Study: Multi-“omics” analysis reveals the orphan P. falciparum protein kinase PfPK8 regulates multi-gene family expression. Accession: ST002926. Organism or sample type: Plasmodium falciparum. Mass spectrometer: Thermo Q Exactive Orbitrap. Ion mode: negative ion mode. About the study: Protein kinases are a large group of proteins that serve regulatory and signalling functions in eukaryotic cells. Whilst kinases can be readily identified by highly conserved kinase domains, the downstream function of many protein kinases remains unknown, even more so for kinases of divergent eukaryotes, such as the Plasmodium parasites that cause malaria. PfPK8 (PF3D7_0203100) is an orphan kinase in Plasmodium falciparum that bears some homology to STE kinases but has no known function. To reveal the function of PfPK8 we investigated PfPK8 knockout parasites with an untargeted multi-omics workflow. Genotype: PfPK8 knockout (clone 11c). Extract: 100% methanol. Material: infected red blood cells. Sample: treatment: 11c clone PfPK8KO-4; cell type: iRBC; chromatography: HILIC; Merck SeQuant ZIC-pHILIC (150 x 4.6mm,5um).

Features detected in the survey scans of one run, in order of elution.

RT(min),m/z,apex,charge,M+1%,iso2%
15.17,285.082,1.1e5,-,-,-
15.17,359.168,8.4e4,-,-,-
15.17,416.027,5.9e4,-,-,-
15.19,577.130,2.4e5,1,23,-
15.19,907.588,1.4e5,1,59,27
15.19,481.155,1.0e5,-,-,-
15.19,835.147,1.0e5,-,-,-
15.19,493.062,9.7e4,-,-,-
15.19,824.520,8.6e4,-,-,-
15.19,549.100,8.2e4,-,-,-
15.19,171.026,6.6e4,-,-,-
15.19,119.050,6.2e4,-,-,-
15.21,299.050,8.3e4,-,-,-
15.21,144.992,7.8e4,-,-,-
15.21,831.231,7.4e4,1,49,-
15.21,695.087,7.1e4,-,-,-
15.21,971.290,6.9e4,-,-,-
15.21,211.145,5.2e4,-,-,-
15.21,641.134,4.8e4,-,-,-
15.23,241.089,2.8e5,2,30,-
15.23,145.024,1.7e5,-,-,-
15.23,397.087,1.2e5,-,-,-
15.23,419.069,5.0e4,-,-,-
15.24,260.089,2.6e5,1,14,-
15.24,383.119,9.2e4,-,-,-
15.24,116.929,8.6e4,-,-,-
15.24,369.022,5.9e4,-,-,-
15.26,145.029,2.1e5,-,-,-
15.26,153.028,2.0e5,-,-,-
15.26,276.084,1.9e5,-,-,-
15.26,112.978,1.8e5,-,-,-
15.26,251.065,1.7e5,-,-,-
15.26,357.141,1.3e5,-,-,-
15.26,258.073,7.5e4,-,-,-
15.26,459.102,7.5e4,-,-,-
15.26,101.018,5.3e4,-,-,-
15.26,313.018,4.7e4,-,-,-
15.27,823.517,1.7e5,-,-,-
15.27,166.996,1.2e5,-,-,-
15.27,375.033,7.4e4,-,-,-
15.27,191.020,6.2e4,-,-,-
15.27,713.203,4.8e4,-,-,-
15.29,666.250,7.2e4,-,-,-
15.29,663.086,5.7e4,-,-,-
15.30,112.999,6.6e4,-,-,-
15.32,505.166,1.3e5,-,-,-
15.32,346.056,1.0e5,-,-,-
15.32,403.183,6.0e4,-,-,-
15.32,160.949,5.7e4,-,-,-
15.32,215.029,5.4e4,-,-,-
15.34,270.157,9.2e4,-,-,-
15.34,105.936,8.1e4,-,-,-
15.34,103.015,7.7e4,-,-,-
15.34,103.004,7.4e4,-,-,-
15.34,132.868,4.9e4,-,-,-
15.35,487.305,4.7e5,1,30,36
15.35,102.056,2.7e5,-,-,-
15.35,164.035,2.2e5,-,-,-
15.35,100.985,2.1e5,-,-,-
15.35,713.474,1.6e5,1,52,44
15.35,370.234,8.7e4,1,19,-
15.35,294.179,5.4e4,-,-,-
15.35,264.133,4.9e4,-,-,-
15.37,513.329,4.5e5,-,-,-
15.37,94.980,4.4e5,-,-,-
15.37,740.496,3.4e5,1,37,9
15.37,112.993,1.7e5,-,-,-
15.37,176.044,1.4e5,-,-,-
15.37,241.156,1.3e5,-,-,-
15.37,143.083,1.3e5,-,-,-
15.37,399.250,1.1e5,1,21,-
15.37,144.976,9.5e4,-,-,-
15.37,326.133,7.3e4,-,-,-
15.37,328.059,7.0e4,-,-,-
15.37,369.250,6.8e4,1,24,-
15.37,201.052,6.1e4,-,-,-
15.37,372.222,5.5e4,-,-,-
15.37,154.076,5.1e4,-,-,-
15.37,679.502,4.9e4,-,-,-
15.37,453.335,4.8e4,-,-,-
15.37,229.155,4.7e4,-,-,-
15.39,181.072,3.0e5,-,-,-
15.39,179.056,1.0e5,-,-,-
15.39,116.960,9.0e4,-,-,-
15.39,165.040,5.9e4,-,-,-
15.39,90.971,5.9e4,-,-,-
15.39,154.049,4.8e4,-,-,-
15.40,96.960,9.2e4,-,-,-
15.40,415.146,8.2e4,1,22,-
15.40,274.021,6.2e4,-,-,-
15.40,343.126,6.0e4,-,-,-
15.40,362.111,4.8e4,-,-,-
15.42,290.099,2.1e5,1,13,-
15.42,340.128,1.6e5,-,-,-
15.42,581.160,1.1e5,-,-,-
15.42,413.215,7.5e4,-,-,-
15.42,158.944,5.2e4,-,-,-
15.42,149.009,4.9e4,-,-,-
15.42,152.927,4.9e4,-,-,-
15.42,229.022,4.7e4,-,-,-
